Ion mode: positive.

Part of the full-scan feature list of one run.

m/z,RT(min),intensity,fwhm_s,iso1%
654.094,1.91,5.3e3,3,-
243.554,1.91,4.7e3,2,-
234.059,1.91,4.1e3,3,-
246.206,1.91,3.8e3,2,-
210.052,1.91,3.7e3,3,-
272.017,1.91,3.2e3,2,-
486.104,1.91,3.1e3,2,-
281.110,1.92,6.3e3,2,-
315.840,1.92,5.8e3,3,62
619.792,1.92,3.2e3,2,-
461.732,1.93,5.1e3,3,28
320.096,1.93,1.9e4,2,14
425.549,1.93,6.7e3,2,57
461.477,1.93,5.3e3,2,58
461.725,1.93,4.5e3,3,32
336.067,1.93,3.9e3,2,-
309.511,1.94,4.0e3,2,-
347.866,1.96,5.2e3,3,54
341.863,1.96,4.0e3,2,72
240.102,1.96,1.0e4,2,-
262.083,1.96,5.6e3,2,-
301.073,1.96,3.8e3,8,-
250.093,1.97,1.6e4,2,-
118.122,1.97,7.1e3,22,-
236.995,1.97,3.9e3,4,-
403.716,1.97,3.1e3,2,-
295.164,1.97,3.1e3,2,-
488.235,1.97,1.0e4,2,25
177.953,1.97,7.4e3,52,-
348.844,1.97,7.3e3,2,57
404.197,1.97,4.7e3,2,-
574.127,1.97,4.3e3,2,-
475.283,1.97,3.9e3,3,31
145.004,1.97,3.4e3,4,-
116.052,1.97,3.3e3,17,-
314.129,1.97,3.1e3,2,-
497.268,1.98,1.9e4,2,21
350.211,1.98,8.7e3,3,37
341.205,1.98,5.7e3,3,-
176.553,1.98,4.6e3,38,-
305.083,1.98,4.1e3,2,-
316.672,1.98,3.5e3,3,-
320.161,1.98,3.4e3,2,-
328.696,1.98,4.3e3,1,43
408.221,1.98,3.5e3,2,50
509.221,1.99,5.1e3,2,52
487.241,1.99,3.5e3,2,58
112.005,1.99,3.4e3,42,-
629.758,1.99,7.9e3,2,54
596.782,1.99,3.2e3,2,-
147.034,1.99,3.2e3,7,-
397.168,2.00,3.5e3,3,-
324.661,2.00,4.9e3,3,-
364.873,2.01,8.4e3,2,68
129.978,2.01,4.6e3,33,-
255.010,2.01,3.3e3,10,-
318.877,2.02,1.5e4,2,-
188.920,2.02,1.4e4,2,-
88.022,2.02,1.3e4,2,-
231.907,2.02,1.1e4,6,-
100.111,2.02,8.9e3,1,-
350.832,2.02,8.5e3,2,-
77.037,2.02,8.2e3,2,-
337.201,2.02,5.0e3,2,-
122.095,2.02,4.2e3,2,-
86.095,2.02,3.5e3,1,-
216.951,2.02,3.1e3,4,-
302.676,2.02,1.0e4,2,36
185.022,2.02,8.6e3,80,-
279.092,2.02,7.4e3,8,-
218.974,2.02,5.6e3,10,-
274.961,2.02,3.1e3,3,-
282.903,2.02,3.0e3,5,-
544.344,2.03,1.3e4,1,-
445.275,2.03,1.3e4,2,-
213.159,2.03,5.5e3,2,-
588.307,2.03,4.9e3,2,-
430.227,2.04,1.4e4,2,18
348.102,2.04,1.0e4,2,-
334.650,2.04,9.2e3,2,28
630.343,2.04,6.1e3,2,30
283.134,2.04,3.2e3,2,-
297.800,2.04,3.2e3,1,-
185.165,2.04,5.3e3,3,-
201.123,2.04,4.6e3,3,-
236.995,2.04,4.2e3,3,-
272.936,2.05,6.4e3,3,-
274.965,2.05,3.5e3,9,-
187.096,2.05,1.8e4,2,25
390.214,2.05,9.0e3,1,-
353.200,2.05,4.9e3,2,-
170.059,2.05,4.8e3,2,-
247.128,2.05,4.0e3,2,-
472.235,2.05,3.8e3,2,-
195.960,2.05,3.4e3,4,-
490.206,2.06,5.3e3,2,-
370.210,2.07,6.6e3,3,37
359.194,2.07,3.3e3,3,-
257.975,2.07,6.7e3,21,-
290.165,2.07,3.5e3,2,-
